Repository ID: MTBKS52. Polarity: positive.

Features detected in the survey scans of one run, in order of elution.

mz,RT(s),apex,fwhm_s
553.509,958,4.5e1,22
182.958,958,3.5e1,3
675.588,958,3.5e1,6
663.601,958,3.2e1,7
354.344,958,2.2e1,4
507.238,958,1.8e1,5
140.998,959,3.1e1,2
730.652,959,2.8e1,5
265.949,959,2.0e1,4
101.011,959,1.9e1,5
499.483,959,1.5e1,3
615.515,959,3.2e1,5
537.484,959,3.0e1,3
693.640,959,2.6e1,5
599.474,959,2.1e1,7
484.457,959,2.1e1,11
450.357,959,1.5e1,4
634.571,960,7.3e1,13
579.515,960,4.3e1,6
599.364,960,3.5e1,5
142.990,960,2.1e1,12
642.534,960,4.7e1,9
534.457,960,4.1e1,5
617.535,960,3.7e1,3
601.509,960,2.4e1,7
513.498,960,2.2e1,3
540.510,961,6.5e1,14
674.599,961,5.1e1,6
676.613,961,5.0e1,9
633.572,961,4.3e1,4
141.987,961,4.0e1,3
673.589,961,2.8e1,9
698.598,961,2.5e1,4
541.527,961,2.3e1,6
332.282,961,7.6e1,5
349.257,961,5.9e1,3
641.532,961,3.7e1,5
572.468,961,3.7e1,10
651.599,961,3.6e1,4
111.526,961,3.1e1,3
525.484,961,3.0e1,3
770.687,961,1.4e1,5
332.276,962,7.4e1,4
610.577,962,5.7e1,4
275.260,962,4.8e1,4
702.625,962,3.1e1,5
226.944,962,2.9e1,6
256.144,962,2.7e1,4
671.573,962,2.3e1,9
550.497,962,7.1e1,18
649.585,962,4.9e1,15
200.160,962,4.1e1,3
338.323,962,3.5e1,18
631.564,962,3.4e1,6
182.963,962,2.8e1,4
586.490,963,3.4e1,6
716.637,963,2.8e1,5
706.672,963,1.9e1,5
740.651,963,1.8e1,6
678.623,963,4.8e1,7
692.650,963,3.0e1,4
556.529,963,2.7e1,5
273.158,963,2.5e1,5
470.436,963,2.2e1,7
515.332,963,1.6e1,3
536.478,964,6.1e1,20
672.585,964,4.8e1,6
688.621,964,4.3e1,7
600.509,964,3.7e1,5
498.461,964,3.1e1,4
606.539,965,8.3e1,5
658.577,965,5.1e1,13
534.470,965,4.2e1,4
111.523,965,3.3e1,8
145.958,965,2.3e1,9
584.575,965,2.3e1,6
158.964,965,1.7e1,3
646.576,965,6.5e1,20
540.503,965,5.6e1,7
579.529,965,5.0e1,7
674.609,965,4.6e1,8
631.543,965,3.7e1,8
618.537,966,7.1e1,3
562.493,966,6.3e1,29
690.635,966,4.6e1,4
675.594,966,3.2e1,13
506.439,966,2.7e1,13
521.446,966,2.2e1,5
492.422,966,1.8e1,4
624.585,966,7.7e1,5
582.546,966,7.7e1,12
588.502,966,6.5e1,17
700.593,966,3.8e1,4
413.238,966,2.7e1,3
687.601,966,1.9e1,4
144.983,967,6.8e1,21
658.564,967,4.8e1,6
617.535,967,4.3e1,3
721.518,967,1.9e1,5
621.375,967,1.7e1,2
622.579,967,8.3e1,7
576.511,967,6.7e1,6
646.584,967,6.2e1,6
548.486,967,4.9e1,4
625.603,967,3.5e1,6
563.496,967,3.1e1,5
537.482,967,3.0e1,5
509.447,967,2.1e1,4
678.626,968,5.3e1,7
609.567,968,4.7e1,23
520.440,968,3.2e1,5
532.438,968,2.5e1,7
571.453,968,2.2e1,8
694.558,968,1.9e1,8
800.607,968,1.9e1,4
590.518,968,8.1e1,26
538.496,968,7.9e1,37
632.558,968,7.3e1,25
605.533,968,4.7e1,7
549.479,968,3.6e1,5
671.580,968,2.5e1,3
734.693,968,1.8e1,5
697.624,968,1.6e1,4
619.541,969,5.1e1,11
146.980,969,3.2e1,11
226.948,969,2.3e1,6
613.495,969,2.1e1,5
794.647,969,1.9e1,4
622.570,969,7.8e1,22
638.601,969,5.9e1,4
567.528,969,5.2e1,14
666.636,969,4.1e1,3
670.567,969,3.7e1,11
496.460,969,3.6e1,8
651.601,969,3.5e1,5
514.485,969,2.4e1,5
598.468,969,1.8e1,4
100.018,969,1.7e1,4
522.466,970,4.7e1,10
591.520,970,4.4e1,7
565.502,970,4.4e1,11
704.639,970,3.4e1,6
583.547,970,3.3e1,5
182.958,970,2.7e1,7
616.539,970,6.6e1,4
593.533,970,5.7e1,5
672.573,970,5.4e1,7
512.484,970,4.7e1,16
598.563,970,3.3e1,6
482.431,970,2.6e1,9
554.522,971,7.3e1,14
358.287,971,4.6e1,3
546.464,971,3.9e1,4
311.294,971,3.8e1,4
720.693,971,2.9e1,7
251.181,971,2.7e1,5
648.590,971,7.3e1,12
635.576,971,5.4e1,4
609.564,971,4.7e1,3
301.278,971,4.1e1,4
537.478,971,3.6e1,4
631.548,971,3.5e1,8
639.606,971,3.2e1,9
535.451,971,2.9e1,3
689.612,971,2.7e1,6
715.136,971,1.7e1,10
147.936,971,1.4e1,5
662.598,972,6.4e1,14
540.513,972,4.9e1,6
700.621,972,4.1e1,5
661.592,972,3.6e1,4
215.119,972,3.0e1,8
559.445,972,3.0e1,4
712.608,972,2.8e1,7
480.413,972,2.2e1,4
725.609,972,2.0e1,4
629.531,972,3.3e1,8
573.469,972,3.1e1,5
665.637,972,3.0e1,4
732.668,972,2.0e1,7
607.555,973,5.8e1,5
658.574,973,4.9e1,5
534.456,973,3.9e1,6
716.628,973,3.2e1,5
111.522,973,2.7e1,5
582.553,973,7.5e1,7
646.572,973,6.9e1,5
616.528,973,5.9e1,4
605.526,973,5.0e1,8
551.491,973,3.7e1,11
568.542,974,7.4e1,8
593.538,974,5.8e1,6
674.600,974,5.1e1,7
633.557,974,5.1e1,6
522.462,974,4.7e1,3
570.550,974,3.9e1,4
651.619,974,3.1e1,4
158.967,974,2.4e1,13
457.279,974,2.1e1,3
441.286,974,3.7e1,5
